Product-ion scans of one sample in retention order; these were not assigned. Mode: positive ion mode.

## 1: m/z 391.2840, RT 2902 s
strong (>30%): 279.1255 148.9897 113.1054
medium (5-30%): 373.4487 261.0432 167.0426 71.0831

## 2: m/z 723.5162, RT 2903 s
strong (>30%): 186.0773 185.0767 184.0730
medium (5-30%): 540.4750 187.0806

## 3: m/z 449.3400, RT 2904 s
strong (>30%): 431.4968 313.3400 308.3179 291.2690 290.2785 142.1404 141.1016
medium (5-30%): 440.2952 433.2939 432.4081 413.4207 389.4749 383.4574 349.4341 347.7465 337.3654 309.3273 281.3183 277.3068 235.2259 221.1697 210.9709 155.1140 150.0874 149.1029 86.0978
weak (<5%): 408.3581 239.1594 179.2010 137.1693 123.1015 115.0717

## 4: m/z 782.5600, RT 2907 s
strong (>30%): 184.1207
medium (5-30%): 764.8069 641.6924 186.0895 185.1040

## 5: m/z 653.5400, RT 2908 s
strong (>30%): 635.6636 371.3318 343.2981 342.3351 341.3618 339.3191 265.2693
medium (5-30%): 636.6212 597.5826 595.5932 369.3409 368.3553 353.3737 321.3738 315.3073 297.2905 268.3291 255.3212 241.2434 227.1276 215.2015 213.1053 211.2016 203.1638 201.2216 199.1123 187.2396 185.1096 183.1767 173.1006 171.1900 161.1141 159.1361 147.0726 145.1302 143.0602

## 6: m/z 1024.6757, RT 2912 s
strong (>30%): 1006.7860 520.6837
medium (5-30%): 1007.4935 862.7509 844.8735 682.6248 653.6769

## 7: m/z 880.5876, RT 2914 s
strong (>30%): 862.6985 184.0363
medium (5-30%): 863.8627 848.6226 845.0802 822.7842 820.7086 804.8674 793.7477 781.8851 767.6362 695.7048 677.6830 645.3405 493.5383
weak (<5%): 844.4202 834.7985 821.7161 782.5551 628.7550 550.6119

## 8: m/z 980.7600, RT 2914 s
strong (>30%): 963.8933 927.9012 909.8652 651.7136 650.6287 647.5856 646.6134 633.6464 632.6353 631.6267
medium (5-30%): 962.8767 945.9810 817.7727 815.7753 799.7852 797.8340 781.7235 649.6797 645.6179 629.6096 628.6123 627.6373 615.6430 614.6133 613.6277 537.6331 536.4755 522.5383 521.6248 519.5120 352.3296 351.3163 296.3361 295.2661 278.2709 277.2464

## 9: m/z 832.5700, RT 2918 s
strong (>30%): 184.0671
medium (5-30%): 814.7839 647.6368 355.1086 186.0501 185.0558
weak (<5%): 566.4092

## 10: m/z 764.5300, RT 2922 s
strong (>30%): 579.5249 184.0731
medium (5-30%): 623.4951 592.5278 375.2543 292.2982 185.0771 129.0545 95.0855
weak (<5%): 578.5215 186.0773 109.1011 93.0698

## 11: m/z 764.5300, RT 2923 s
strong (>30%): 579.6100
medium (5-30%): 623.6191 578.6765 577.6687
weak (<5%): 592.6484 580.2158

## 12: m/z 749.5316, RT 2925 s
strong (>30%): 732.7118 731.7012 691.7968 690.7017 651.7582 577.7615 564.6338 184.1312
medium (5-30%): 717.6802 715.0720 713.7335 689.7490 673.9111 623.9379 566.6006 563.7162 498.5484 497.4530 493.5745 391.4541 390.3691 365.4211 363.3654 185.0932
weak (<5%): 650.6667 577.0615 575.6201 527.3654 467.5333 359.2712 313.3816

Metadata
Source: Mus musculus; MERS coronavirus
Instrument: LTQ Orbitrap Velos
Preparation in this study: MPLEx chloroform/methanol extraction of lung homogenate; lipid (organic) phase analysed by LC-MS/MS on an LTQ Orbitrap Velos, positive mode, HSS T3 column.
Study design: Lipidomics of lungs from hDPP4 transgenic mice infected with mouse-adapted icMERS-CoV at two doses, compared with mock-infected controls, sampled on days 2, 4 and 7. The study is part of a multi-omics compendium of host responses to viral infection.
Material: lung
Dose: 5x10^6 pfu
Strain: C57BL/6J-hDPP4
Treatment: icMERS-CoV MA1 infection, 5x10^6 pfu
Method: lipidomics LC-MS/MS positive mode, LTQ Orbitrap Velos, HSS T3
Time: day 4
Title: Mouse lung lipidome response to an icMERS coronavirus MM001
